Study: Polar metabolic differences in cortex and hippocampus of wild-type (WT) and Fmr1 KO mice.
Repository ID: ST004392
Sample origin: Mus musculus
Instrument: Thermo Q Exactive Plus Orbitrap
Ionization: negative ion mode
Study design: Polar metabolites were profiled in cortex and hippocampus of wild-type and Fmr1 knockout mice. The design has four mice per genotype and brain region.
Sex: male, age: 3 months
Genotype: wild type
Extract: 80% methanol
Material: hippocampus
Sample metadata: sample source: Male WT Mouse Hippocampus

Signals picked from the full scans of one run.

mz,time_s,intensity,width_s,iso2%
110.974,457,8.3e4,26,-
154.017,457,7.0e4,9,-
100.984,457,3.9e4,103,-
554.150,457,3.8e4,12,-
252.066,459,1.8e5,26,-
325.095,459,8.5e4,15,-
203.053,460,7.5e4,10,-
199.133,460,3.2e4,97,-
363.023,460,7.3e4,14,-
87.007,462,3.0e5,6,-
400.079,462,4.9e4,13,-
788.090,462,4.5e4,12,-
686.100,462,5.2e4,14,-
88.039,463,2.7e5,16,-
145.013,463,2.3e5,9,-
78.958,463,1.8e5,16,-
257.819,463,1.4e5,8,-
255.822,463,1.3e5,8,-
148.051,463,5.3e4,7,-
168.835,463,5.1e4,19,-
321.049,463,4.5e4,19,-
330.081,463,4.4e4,7,-
122.032,463,3.2e4,58,-
179.055,465,3.5e5,19,-
208.934,465,1.4e5,14,-
192.987,465,6.1e4,12,-
226.984,465,4.8e4,6,-
259.816,465,4.5e4,7,-
286.912,465,3.9e4,9,-
135.044,465,3.4e4,22,-
289.069,465,3.3e4,9,-
369.121,465,3.9e4,16,-
171.076,466,4.3e4,12,-
144.110,466,3.5e4,79,-
232.093,466,3.1e4,29,-
396.095,466,5.0e4,13,-
189.087,467,3.1e5,16,-
71.012,467,2.9e5,16,-
381.084,467,1.1e5,17,-
210.931,467,5.9e4,13,-
193.815,467,5.9e4,24,-
162.957,467,5.2e4,26,-
380.092,467,4.3e4,20,43
172.829,467,4.3e4,16,-
263.041,467,4.3e4,19,-
228.965,467,3.5e4,13,-
73.792,467,3.4e4,7,-
230.067,468,1.5e5,20,-
285.045,468,8.2e4,13,-
370.140,468,3.5e4,12,-
78.958,469,3.4e5,6,-
219.045,469,2.5e5,16,-
498.164,469,2.1e5,10,-
130.061,469,2.0e5,4,-
326.065,469,1.5e5,10,36
331.555,469,1.4e5,19,-
371.136,469,1.3e5,13,-
92.927,469,1.0e5,23,-
355.105,469,7.8e4,9,-
94.924,469,7.7e4,17,-
666.123,469,7.0e4,19,-
274.177,469,3.5e4,12,-
428.146,469,6.6e4,14,-
490.050,469,4.8e4,12,-
368.054,469,3.5e4,10,-
429.141,470,2.4e5,12,-
96.968,470,2.2e5,23,-
379.101,470,1.9e5,17,8
366.057,470,1.1e5,11,-
420.082,470,7.2e4,11,-
136.891,470,5.8e4,19,-
497.167,470,5.4e4,11,-
229.002,470,5.4e4,7,-
264.055,470,5.2e4,11,-
549.175,470,4.6e4,19,-
421.028,470,4.2e4,14,-
82.040,470,4.1e4,16,-
665.121,471,3.0e5,21,-
500.126,471,9.4e4,14,-
412.072,471,7.8e4,13,-
413.111,471,3.7e4,10,-
623.160,471,3.3e4,10,-
227.067,471,3.3e4,11,-
107.035,472,2.9e5,11,-
132.056,472,2.1e5,11,-
134.893,472,1.8e5,20,-
565.202,472,1.7e5,10,7
201.801,472,1.5e5,26,-
90.008,472,1.3e5,84,-
83.024,472,1.0e5,13,-
120.055,472,9.0e4,17,-
163.061,472,7.5e4,23,-
175.061,472,7.0e4,13,-
218.051,472,6.2e4,13,-
166.043,472,6.0e4,17,-
189.077,472,6.0e4,10,-
136.862,472,4.9e4,13,-
259.093,472,4.1e4,20,-
124.039,472,4.0e4,14,-
73.792,472,3.5e4,9,-
625.191,472,8.7e4,9,-
499.167,472,4.1e4,11,-
80.915,473,2.8e5,10,-
617.205,473,2.7e5,10,9
767.112,473,1.2e5,29,-
291.092,473,1.1e5,13,-
98.060,473,9.3e4,11,-
227.005,473,8.6e4,9,-
230.997,473,8.1e4,17,-
245.077,473,7.6e4,13,-
248.071,473,6.6e4,13,-
498.111,473,6.2e4,11,-
344.075,473,4.4e4,10,-
262.996,473,3.7e4,3,-
240.080,473,3.2e4,20,-
211.083,473,3.1e4,6,-
220.082,473,9.9e4,9,-
555.172,473,6.3e4,10,-
246.057,473,5.8e4,16,-
454.101,473,3.3e4,10,-
170.045,475,3.2e5,14,-
253.130,475,2.4e5,16,-
83.012,475,2.3e5,19,-
556.169,475,2.1e5,10,-
119.034,475,1.6e5,16,-
390.023,475,1.2e5,9,-
315.023,475,4.8e4,16,-
343.051,475,4.5e4,14,-
146.016,475,4.5e4,11,-
146.045,475,4.3e4,9,-
288.120,475,1.3e5,20,-
388.025,475,9.6e4,10,-
229.996,476,3.4e5,21,-
185.012,476,3.0e5,16,-
132.867,476,1.7e5,31,-
319.003,476,1.6e5,11,95
439.090,476,1.1e5,11,-
192.022,476,1.1e5,24,-
281.081,476,7.6e4,9,-
163.024,476,7.6e4,11,-
198.025,476,7.4e4,26,-
119.053,476,6.8e4,11,-
344.092,476,6.5e4,20,-
768.109,476,4.8e4,21,-
103.002,476,4.4e4,10,-
94.028,476,4.3e4,27,-
254.933,476,4.3e4,16,-
100.039,476,4.2e4,14,-
332.057,476,3.5e4,23,-
228.981,476,3.3e4,6,-
261.055,476,3.3e4,10,-
171.013,476,3.1e4,6,-
487.148,476,2.5e5,13,-
255.032,476,4.4e4,9,-
502.011,476,3.6e4,17,-
661.118,476,3.5e4,11,-
206.030,477,3.2e5,37,-
190.035,477,2.9e5,57,-
78.917,477,2.3e5,20,-
149.044,477,1.3e5,21,-
100.011,477,1.2e5,23,-
586.141,477,1.1e5,10,-
157.036,477,1.0e5,17,-
227.007,477,1.0e5,11,-
715.101,477,6.6e4,21,-
256.050,477,6.2e4,20,-
486.152,477,5.7e4,12,-
230.019,477,5.4e4,7,-
170.998,477,4.5e4,11,-
243.027,477,4.4e4,14,-
265.066,477,3.5e4,21,-
254.134,477,3.5e4,14,-
538.083,478,1.1e5,10,-
273.947,478,3.2e4,11,-
254.698,479,2.0e5,25,-
88.003,479,1.3e5,43,-
125.000,479,9.2e4,21,-
245.007,479,5.8e4,16,-
136.862,479,5.7e4,7,-
152.871,479,4.8e4,11,-
238.050,479,3.1e4,6,-
243.083,479,3.1e5,16,-
239.077,479,2.8e5,23,-
536.067,479,9.8e4,7,-
346.008,479,5.7e4,18,-
680.245,479,3.6e4,18,-
134.046,480,2.9e5,7,-
404.014,480,1.9e5,16,-
74.023,480,1.5e5,18,-
406.022,480,1.5e5,17,-
98.966,480,1.5e5,17,-
576.030,480,1.2e5,12,-
372.053,480,8.0e4,13,-
167.010,480,6.5e4,21,-
190.050,480,5.8e4,17,-
111.019,480,5.2e4,21,-
860.262,480,5.1e4,7,-
346.103,480,4.2e4,4,-
346.115,480,3.7e4,5,-
153.091,480,3.5e4,10,-
